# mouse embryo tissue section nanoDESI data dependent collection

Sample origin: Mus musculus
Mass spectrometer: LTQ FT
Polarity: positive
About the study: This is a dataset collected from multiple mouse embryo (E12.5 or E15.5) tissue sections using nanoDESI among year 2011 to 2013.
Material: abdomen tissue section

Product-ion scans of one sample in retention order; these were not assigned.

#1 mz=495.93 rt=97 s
348.1170	17
349.0988	14
370.1479	16
422.1129	16
435.1853	24
435.9646	40
437.1222	40
439.2206	43
449.3264	25
451.4569	15
462.7103	13
463.3373	23
467.3494	100
468.2410	20
476.5580	17
477.3963	37
481.2111	56
482.2101	66

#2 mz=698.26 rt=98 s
331.2903	25
389.2379	100
390.2979	23
414.3834	32
415.3046	42
579.8790	19
580.9413	23
623.2236	23
637.3344	37
638.2833	33
639.3163	65
640.3320	25
651.0106	16
653.5388	21
669.2981	58
670.2770	27
671.1584	21
685.4902	23

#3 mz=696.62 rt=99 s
305.1429	17
330.1898	4
389.1392	10
413.3571	100
414.3502	15
415.4811	1
496.5415	2
544.9963	1
570.5358	2
617.3198	5
618.4042	1
623.3317	1
637.3164	3
649.1148	1
657.5826	2
668.2804	5
669.4244	5
683.6754	1

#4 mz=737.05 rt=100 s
352.3931	15
368.9689	16
395.3116	15
553.8050	14
569.6625	16
605.4238	23
635.0389	15
676.9000	51
677.8447	30
679.5061	25
693.5309	15
703.6370	100
704.8798	30
717.8542	37
718.7393	23
720.4108	17
729.8291	14
735.4554	16

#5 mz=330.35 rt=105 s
147.9623	19
160.0563	3
205.0408	10
206.0883	100
261.1492	4
262.0474	1
272.2812	3
272.9964	9
281.1355	2
285.1638	2
303.1681	2
313.1705	4

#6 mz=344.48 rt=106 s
176.1664	34
196.8325	59
215.9674	25
218.1696	27
218.9990	69
231.9518	28
255.2216	19
270.3222	20
273.8651	24
285.0182	40
286.0629	90
287.0062	20
299.1749	19
312.2515	84
325.2609	54
326.2873	100
327.1895	24
328.3489	25

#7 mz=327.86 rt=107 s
180.9956	16
186.1401	22
197.0002	9
203.1380	10
215.0490	10
238.1032	23
251.1439	15
252.1531	12
253.1493	12
265.9941	63
267.1521	14
269.1995	11
283.2519	65
284.2889	18
295.2005	100
296.1744	9
309.1717	21
310.1959	77

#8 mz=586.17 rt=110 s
461.3054	32
467.2032	23
470.3392	12
471.1260	19
481.5513	18
511.1851	13
513.2352	19
514.9122	11
525.2623	12
527.3268	73
528.6779	22
543.4377	12
555.4259	18
557.2195	100
558.3029	27
559.3206	14
567.3234	29
568.3707	13

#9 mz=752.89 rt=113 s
467.3033	10
560.0959	9
568.7106	12
570.5820	12
627.4517	12
628.4706	12
633.9332	17
636.0561	15
664.6760	10
692.2956	79
693.4732	100
694.4692	26
708.2345	12
719.6290	17
720.6293	10
723.9846	19
733.7155	30
734.6600	28

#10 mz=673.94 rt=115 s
305.1305	32
306.1427	8
389.2149	64
390.2035	100
391.2480	81
392.2013	5
430.1271	7
489.3876	7
547.6308	4
556.8385	6
613.3295	74
614.4055	29
615.4451	22
630.8124	4
641.8146	5
654.5330	5
655.6943	10
664.5883	4

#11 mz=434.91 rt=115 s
262.2330	10
263.1662	10
308.3214	11
309.2484	16
317.2750	8
319.2911	8
359.3314	7
360.1850	14
361.1610	10
375.3568	22
376.2526	24
377.2238	27
388.3334	13
389.2197	8
405.4525	12
406.3029	100
407.3550	12
416.4960	10

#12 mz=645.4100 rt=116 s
461.4007	10
512.0413	4
525.7645	10
526.9075	10
528.0093	15
528.9912	11
529.9401	9
570.8126	7
585.3444	100
586.2862	15
586.9960	10
587.8386	6
598.1657	6
600.3691	5
608.1859	7
612.3542	5
626.7104	10
627.5416	8

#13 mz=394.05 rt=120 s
125.9727	18
201.9026	8
257.0035	14
275.3391	8
276.9729	10
281.1903	22
282.0804	7
302.2895	22
318.7707	9
332.0182	7
333.1551	21
334.0322	13
335.2737	100
336.2026	25
349.2990	7
361.3539	9
375.1752	38
376.2284	8

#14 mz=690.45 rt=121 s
321.1582	84
322.2594	17
554.8110	16
556.7468	15
557.8433	15
570.9219	17
571.8467	15
572.8658	47
573.9037	57
574.8475	25
599.7766	16
629.4057	31
630.4221	100
631.5402	100
653.8204	27
670.4805	19
671.6620	17
672.5251	15

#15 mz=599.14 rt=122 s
279.0334	41
348.0909	35
360.1451	22
436.2306	24
473.2439	18
480.0000	25
481.8903	38
482.8336	14
487.2401	40
524.1978	17
530.0883	13
538.4275	15
539.8923	25
540.8281	28
552.2733	100
561.9044	23
580.3639	14
581.3918	30

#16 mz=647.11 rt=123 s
514.1035	32
515.0577	28
521.0977	34
527.9487	47
528.9990	62
530.0112	100
531.0460	64
532.0992	35
572.9888	31
585.8583	31
587.3109	79
588.1941	51
589.0209	54
590.1442	26
609.9385	60
610.8707	43
629.0798	36
645.5774	54

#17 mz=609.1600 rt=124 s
477.0467	32
489.9626	37
492.0095	82
493.0602	54
534.0098	38
547.9357	49
549.1837	56
550.1833	100
550.9430	67
551.7819	48
562.2841	54
565.3148	39
572.0207	59
576.1649	34
577.2341	42
580.3561	48
590.0112	41
590.8052	45

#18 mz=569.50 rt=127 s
377.9742	100
443.3891	35
453.1504	37
454.0671	35
509.1438	94
510.2029	64
510.9909	74
511.9634	64
522.2993	33
524.0831	82
525.1622	66
527.3649	40
532.5089	41
534.0713	38
536.1781	42
542.3022	38
550.2881	38
551.1260	93

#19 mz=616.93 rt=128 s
484.0718	3
484.9915	3
496.9711	3
497.9990	6
499.0798	4
500.0047	5
501.0577	4
526.7736	4
541.9902	4
543.1392	9
556.1603	6
557.2158	100
558.2789	54
559.2750	10
579.8942	5
580.8270	4
598.1160	10
599.2896	6

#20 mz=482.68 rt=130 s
340.0464	34
341.1678	31
366.0868	34
406.0072	29
421.4828	32
422.1946	37
423.0354	30
423.8866	100
424.7776	32
438.3146	37
446.0489	50
447.0789	43
449.4677	34
450.4449	35
451.3618	40
464.2386	35
465.0645	31
465.7467	33

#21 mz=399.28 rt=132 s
150.0207	6
207.0229	11
208.0471	21
247.3086	7
257.2501	7
274.1843	7
327.2094	6
337.2380	13
340.2913	16
341.2253	9
342.1450	9
352.2649	8
354.4228	6
372.3213	100
380.1831	13
381.2966	11
382.2632	11
391.0396	9

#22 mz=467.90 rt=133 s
185.9315	32
261.0289	32
342.0460	28
343.0165	25
354.9961	37
393.0978	60
394.1511	28
395.0491	43
398.7640	26
407.1507	34
408.0324	43
409.0421	70
409.9408	29
435.1124	100
436.2398	89
437.3588	26
448.8066	33
450.4792	60

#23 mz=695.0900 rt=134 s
412.1991	20
547.3813	17
568.2203	19
569.2465	15
616.4226	100
626.1639	16
634.1705	23
635.3314	65
636.2096	18
648.2205	20
661.4048	40
662.4666	17
663.5647	20
665.4854	16
668.3068	24
675.4965	19
676.4247	22
677.4521	18

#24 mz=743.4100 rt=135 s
391.3111	9
507.0905	8
559.6163	17
595.6229	15
622.3553	10
650.4498	9
654.9043	17
656.6893	8
663.4985	12
674.1191	9
682.3746	16
683.4968	100
684.6042	20
696.4604	9
714.6041	29
715.3679	52
724.6228	18
733.1406	10

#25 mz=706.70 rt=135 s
261.0654	39
342.1533	94
343.2715	16
386.1692	44
387.1564	10
455.2642	22
467.2726	41
468.2697	10
579.6567	18
580.2716	100
581.2643	26
593.3063	9
638.0453	10
646.4153	16
647.6135	15
659.2366	27
660.2887	13
673.5336	13

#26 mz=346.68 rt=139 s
162.1013	3
164.0094	100
176.1087	2
191.1383	3
200.0062	15
213.8218	5
218.0896	3
219.1507	3
221.1345	11
228.0092	3
249.2886	2
277.2093	17
287.1671	4
288.3450	19
302.0905	4
315.3295	3
327.9663	10
329.1346	8

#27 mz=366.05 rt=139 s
126.0817	15
183.0535	20
185.0543	15
203.1353	30
205.1594	5
221.1380	4
247.1945	5
262.2063	100
263.2772	6
277.1839	4
305.1849	12
306.1938	4
307.3605	76
308.2268	11
319.2603	4
322.3106	4
339.2119	10
347.3836	14

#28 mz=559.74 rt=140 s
320.2977	20
321.2336	6
387.3117	69
388.3028	13
433.2421	21
434.2996	6
484.2946	16
485.3207	7
486.3197	9
499.3148	5
501.3318	6
502.3847	6
512.3080	24
513.3062	9
530.3021	100
531.2790	24
540.2312	9
541.3704	7

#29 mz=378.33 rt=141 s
186.9929	39
191.0006	18
207.1908	25
230.0363	32
231.9793	18
289.1882	16
307.1912	16
316.0032	79
317.2386	45
319.2283	100
331.1233	42
333.0746	46
345.3846	38
347.3771	21
348.3419	24
349.1842	17
359.2575	74
360.4323	23

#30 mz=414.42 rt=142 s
164.9114	1
170.9077	10
188.9946	10
189.9849	1
243.0964	3
256.1002	1
281.9988	1
301.1552	100
302.1813	11
355.1477	2
356.1670	2
367.1217	3
381.2844	3
385.1943	3
386.2680	4

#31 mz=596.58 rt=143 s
277.0663	100
346.0408	52
358.2323	29
409.3707	4
435.3061	18
453.3321	3
470.5382	3
471.1812	23
483.1707	3
509.2309	3
536.2399	2
537.2953	3
538.2399	4
550.2231	26
563.4801	7
564.5792	2
577.4412	4
578.2880	3

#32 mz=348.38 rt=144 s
166.0403	38
200.0676	26
200.9947	35
222.1150	66
229.1751	38
273.0914	30
275.2250	27
289.0235	86
290.1025	26
302.0782	49
303.2606	33
315.1597	25
319.1498	28
320.3917	59
321.2479	100
329.2859	35
330.1982	61
331.2707	32

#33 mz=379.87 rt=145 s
253.9024	22
267.1179	43
268.1599	49
276.3364	19
291.1165	38
305.3269	32
317.3741	22
318.1296	20
319.2908	29
321.2245	66
323.0530	20
333.1796	33
335.2414	58
337.2293	28
347.2236	76
351.1840	41
353.2284	19
361.2642	100

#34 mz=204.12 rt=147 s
59.9301	13
84.0393	7
84.8938	91
121.0126	18
130.1458	7
134.9461	69
136.8171	3
143.1435	4
145.0367	100
146.0394	23
147.0290	4
157.0937	6
159.0378	8
160.1908	7
161.1949	3
171.1828	3
177.0860	11
186.0801	19

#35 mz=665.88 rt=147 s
370.2379	12
371.3074	14
413.2235	18
414.1807	30
518.1829	11
539.2216	12
552.3030	34
560.1495	21
592.3865	12
607.4749	23
608.3495	100
609.5094	18
618.1538	12
619.2079	12
636.2599	58
637.3282	18
647.3712	27
648.3645	13

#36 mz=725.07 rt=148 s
499.5090	12
539.3337	12
577.1102	26
598.2020	11
599.3103	32
658.2468	16
663.4576	18
664.4048	35
666.5723	100
678.8699	11
680.3170	22
681.2689	17
691.0563	13
691.6646	21
693.8435	13
705.4346	33
706.5076	18
707.7329	11

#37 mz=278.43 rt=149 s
151.8920	35
163.0079	21
164.8867	24
166.0523	21
170.2006	20
181.0125	57
201.1140	52
201.9103	32
203.1609	44
219.1772	28
221.0115	39
232.1435	52
239.7798	75
245.2677	20
246.1571	100
247.0475	18
260.0467	32
261.0826	54

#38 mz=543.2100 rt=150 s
396.1720	13
417.0417	16
419.2022	20
430.0834	21
440.2510	22
451.8533	12
470.1954	46
483.2172	62
484.1927	21
485.1582	21
498.1094	18
499.2124	12
511.3474	18
514.2656	18
516.2418	100
517.1962	30
524.3591	20
525.3737	32

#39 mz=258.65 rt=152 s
122.8839	37
136.9245	15
144.8394	19
146.8840	19
150.1128	17
168.8309	21
173.0776	9
183.1575	18
185.2242	11
200.0490	69
201.2297	8
212.2225	30
213.1134	20
230.0995	77
231.0767	100
231.9084	10

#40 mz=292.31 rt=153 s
157.0760	15
159.0164	100
164.0282	16
170.9180	11
180.9198	25
203.1103	10
207.0437	10
231.1046	12
237.2635	27
247.1514	17
249.9029	25
252.1719	16
253.1866	15
261.0715	13
263.2338	34
264.3091	15
273.7488	52
274.9562	53

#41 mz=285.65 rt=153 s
116.0810	32
150.0332	8
157.0432	6
158.0920	26
159.0956	36
160.1262	10
163.8849	11
188.1676	21
200.0345	44
218.9227	4
226.8515	100
253.1953	75
253.8961	38
257.0557	46
258.2966	4
266.9339	46

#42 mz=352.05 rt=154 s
160.0043	27
214.0004	68
223.1735	84
225.1659	33
226.1208	27
253.9189	48
276.8935	26
284.2475	27
292.3349	30
293.2722	56
305.1341	40
307.1282	31
319.2198	100
320.2826	47
323.1052	83
333.2083	82
334.2272	42
335.2211	33

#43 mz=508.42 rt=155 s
243.0895	14
258.0770	17
360.4225	19
361.1182	100
381.3419	30
382.3351	15
396.0865	15
419.2999	22
421.2006	22
435.2491	14
447.3193	18
448.1516	16
449.2928	38
464.3568	14
475.3007	48
476.3345	15
489.3331	40
490.2418	30

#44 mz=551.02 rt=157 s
412.9361	5
425.0899	6
457.2876	10
459.1209	27
473.1209	8
487.1202	67
488.2141	14
489.3315	7
495.4509	7
501.1212	20
502.4431	7
503.3276	41
504.4658	17
505.2541	34
506.2752	6
532.5419	9
533.2059	100
534.2115	18

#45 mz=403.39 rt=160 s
214.0654	4
278.2237	5
283.2947	100
291.1390	6
326.2548	14
327.1742	7
328.1960	5
345.3229	13
356.3369	5
357.2533	5
358.2217	14
359.3307	16
370.2207	4
371.2996	4
374.1592	9
375.3329	11
385.2707	5
386.9099	6

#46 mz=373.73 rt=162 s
191.1289	15
226.1629	47
228.1813	36
261.0524	39
262.0485	19
270.8898	16
283.3293	78
284.2987	41
295.3165	17
305.2098	46
314.9358	36
329.2431	17
340.1819	56
341.2048	43
345.1561	100
346.1623	23
355.2616	77
356.3153	91

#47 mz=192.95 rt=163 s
111.1009	6
119.9030	9
121.0698	7
124.0532	8
134.9404	15
145.9379	8
148.1599	15
149.0498	4
150.0375	19
151.1396	5
165.0426	10
166.1886	44
174.0612	100
174.9484	45
176.0085	14
186.8833	12

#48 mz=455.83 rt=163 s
205.1612	6
217.1762	3
261.2067	100
326.1606	11
329.9742	54
331.1422	4
343.1886	3
387.2908	3
396.3098	4
397.3643	3
409.0878	8
410.1677	2
419.2529	3
423.3772	12
428.1911	7
436.4309	4
437.4416	7
438.2910	7

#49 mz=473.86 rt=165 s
279.1294	56
305.2791	32
347.0205	28
348.1191	54
355.1245	45
357.2308	29
361.1379	73
373.3970	28
374.9496	62
413.4240	70
414.2868	80
415.1756	100
416.3134	42
429.5078	23
441.2903	63
445.3111	27
455.2607	89
456.1206	94

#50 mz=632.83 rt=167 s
520.8738	27
541.8778	23
543.2271	24
558.9112	42
564.0898	23
564.9711	24
571.1965	31
572.1962	40
573.2709	100
574.2563	46
575.1553	34
585.9488	35
587.0621	25
599.5167	30
601.4290	23
613.5510	51
614.4678	47
615.5378	27

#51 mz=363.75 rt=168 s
185.7988	13
216.1487	13
217.0150	10
246.7373	15
250.1090	18
296.0755	16
301.9392	26
303.1853	25
305.2317	100
306.2891	12
312.7195	20
319.2738	25
320.1735	15
331.1571	29
332.3300	10
345.2600	55
346.2757	26
350.6977	35

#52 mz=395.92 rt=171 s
248.0319	30
248.9091	26
267.1844	15
284.1931	16
291.2414	29
303.2067	16
307.3068	22
310.3490	17
320.9907	23
337.2613	64
338.2063	15
351.2639	20
363.3132	76
364.6722	18
365.2993	33
367.2860	27
377.1283	100
378.1615	24

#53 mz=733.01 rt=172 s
427.3162	37
585.0594	36
587.3031	33
596.6561	38
608.3708	42
672.0204	45
673.3378	69
674.4263	75
675.2299	32
689.6552	35
699.2646	43
701.5027	100
703.6537	34
704.9563	55
713.6188	70
714.6053	35
715.4457	52
716.3224	40

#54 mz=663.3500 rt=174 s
243.0143	6
293.2711	5
305.2473	5
370.2216	13
413.1905	40
414.2151	7
430.2068	7
538.1993	7
551.3762	38
559.2778	9
573.2017	5
591.2720	9
607.3181	100
617.3539	5
618.3373	4
635.2716	28
636.3279	14
647.2869	4

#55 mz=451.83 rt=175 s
169.1983	6
170.0659	27
326.1748	4
339.1459	6
340.1357	4
377.2283	31
383.1172	4
391.2326	10
392.3897	7
393.2459	13
394.1064	3
405.1319	12
406.2185	3
408.3456	4
419.1604	100
420.2587	20
433.3760	10
434.2782	10

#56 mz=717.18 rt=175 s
308.3277	27
467.2191	41
575.4515	30
603.3076	27
605.0759	31
643.2679	27
648.0739	31
655.8438	37
656.6860	26
657.4999	100
658.6505	54
670.4742	25
671.4919	42
680.0730	28
685.3472	36
697.5776	39
698.4032	46
699.4609	47

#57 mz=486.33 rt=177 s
203.0991	77
344.2177	84
359.0968	57
361.2635	73
365.2593	100
373.1191	89
374.0908	83
375.1919	64
427.2021	83
428.0492	48
429.1691	57
439.2130	61
440.2292	65
443.2168	67
458.2705	63
467.3509	82
468.1638	81
469.2603	85

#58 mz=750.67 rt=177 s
355.0797	27
386.4005	22
403.3610	28
425.1508	33
495.1620	34
522.3679	52
566.7360	36
567.6728	37
627.1670	25
690.5040	100
691.5105	86
692.5679	65
704.0924	39
717.8683	35
719.5532	25
731.8104	30
732.6031	26
734.8162	41

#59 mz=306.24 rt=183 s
247.2088	4
259.9204	10
277.1854	100
278.2756	28
288.1954	15

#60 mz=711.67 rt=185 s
359.0116	43
431.3431	33
576.1426	33
651.1531	51
652.6718	66
659.0786	50
665.2052	47
669.6425	35
678.5403	49
679.6261	60
682.3481	36
684.4597	29
692.1062	34
693.1635	100
694.1232	50
694.7788	49
699.6284	41
700.9365	41

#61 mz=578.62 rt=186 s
321.3362	13
405.3611	13
447.4510	13
463.4729	13
475.2547	14
487.9925	19
504.4283	15
517.2856	16
519.3899	41
520.5652	32
533.3427	34
535.3907	23
546.4301	17
547.4417	14
559.1659	18
560.0422	100
560.7726	47
561.7007	33

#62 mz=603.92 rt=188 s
305.1951	12
431.2911	14
478.3481	18
484.2407	12
485.3048	15
498.3886	17
499.3022	41
513.3322	14
528.3979	24
529.2975	66
530.3044	24
531.3159	26
543.3736	12
545.4814	18
574.2404	20
575.2649	100
576.3412	22
585.5968	15

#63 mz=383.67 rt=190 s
293.0514	2
295.1690	2
302.2861	1
305.2099	100
321.0988	32
324.2513	1
339.0979	3
344.2852	1
349.0961	55
351.3411	1
365.2366	1
366.4379	2
367.0927	9

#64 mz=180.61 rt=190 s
88.9252	2
100.9357	100
101.9083	68
102.9647	29
104.8842	9
120.1547	6
122.9833	21
136.1351	10
137.0872	22
139.0505	4
146.9786	4
148.0352	5
149.1367	8
152.1014	36
160.0139	54
160.9001	33
162.1885	10
163.0882	24

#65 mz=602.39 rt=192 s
305.2521	15
352.2858	11
373.3506	9
384.1407	12
430.2015	14
477.2363	20
482.1514	18
484.2387	16
498.2374	42
499.3261	16
512.1689	11
528.1543	79
529.2050	25
530.2477	18
531.3141	9
543.4438	8
574.2966	100
575.2761	28

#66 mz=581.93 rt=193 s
261.1171	100
262.1753	81
329.9340	40
331.0301	45
342.1644	51
343.2442	64
456.2764	83
457.3409	20
491.4911	15
521.3237	22
523.3071	16
534.5729	24
535.3076	71
536.2880	41
549.4914	17
553.3302	31
563.4377	22
564.3568	35

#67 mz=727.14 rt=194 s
305.2924	8
373.2252	12
430.3376	11
433.3165	9
509.3176	8
563.3256	8
602.3503	10
607.2623	9
609.2141	13
623.2368	28
653.2677	47
655.2532	16
666.5098	37
667.4760	8
699.3000	100
700.3118	10
707.6405	11
708.6150	9

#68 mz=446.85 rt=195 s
164.0921	22
305.1935	100
333.1138	8
342.1876	5
373.3459	5
385.1156	7
387.2723	12
388.2638	6
389.3605	16
397.1849	17
400.3862	10
401.3302	5
411.3295	8
418.3483	46
419.2423	35
420.2554	7
427.5077	11
428.4411	14

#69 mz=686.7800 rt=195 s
403.4302	32
597.4313	53
613.4042	40
625.5182	45
626.5433	41
627.4244	88
629.5657	26
639.5720	40
641.5828	31
642.8011	25
655.5264	60
657.3339	42
659.5209	30
664.2344	33
667.6036	65
668.5848	100
669.5636	80
675.6090	37

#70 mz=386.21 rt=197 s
250.0670	5
260.1971	4
273.0453	10
287.1398	32
288.2998	4
294.1970	6
296.2949	8
321.1945	12
322.1233	58
323.0104	6
325.3741	15
349.2961	12
350.0624	100
351.1345	13
353.2623	11
358.1477	24
368.1743	30
369.2709	24

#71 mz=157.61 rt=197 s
78.8877	32
95.9377	1
97.0306	2
101.8743	9
110.0028	3
111.0797	17
112.0574	8
114.9550	3
126.0720	6
130.0076	100
139.0916	8
139.9992	5
141.1732	1

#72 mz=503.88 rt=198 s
356.0168	73
357.1021	28
389.1439	24
391.1931	30
405.1785	55
415.3625	23
429.2236	36
443.4611	85
444.5202	42
445.3214	56
447.3540	40
459.5028	26
461.3077	38
471.3509	31
472.3439	24
476.2201	23
485.2914	100
486.2598	36

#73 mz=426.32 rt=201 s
255.1735	1
332.2569	2
334.1277	5
335.0945	2
348.1895	3
362.0650	26
363.0534	6
376.1313	13
377.1913	3
378.1813	16
379.3265	6
380.1734	12
381.1722	3
408.0939	100
409.1184	21

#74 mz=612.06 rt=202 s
283.3525	32
313.3008	32
334.2413	40
355.1297	46
356.1225	41
464.1695	55
499.1102	78
500.2661	35
551.4718	44
553.2571	40
565.1128	62
569.4177	31
575.2134	28
579.4825	100
583.5436	37
592.9298	38
593.6378	49
594.5059	43
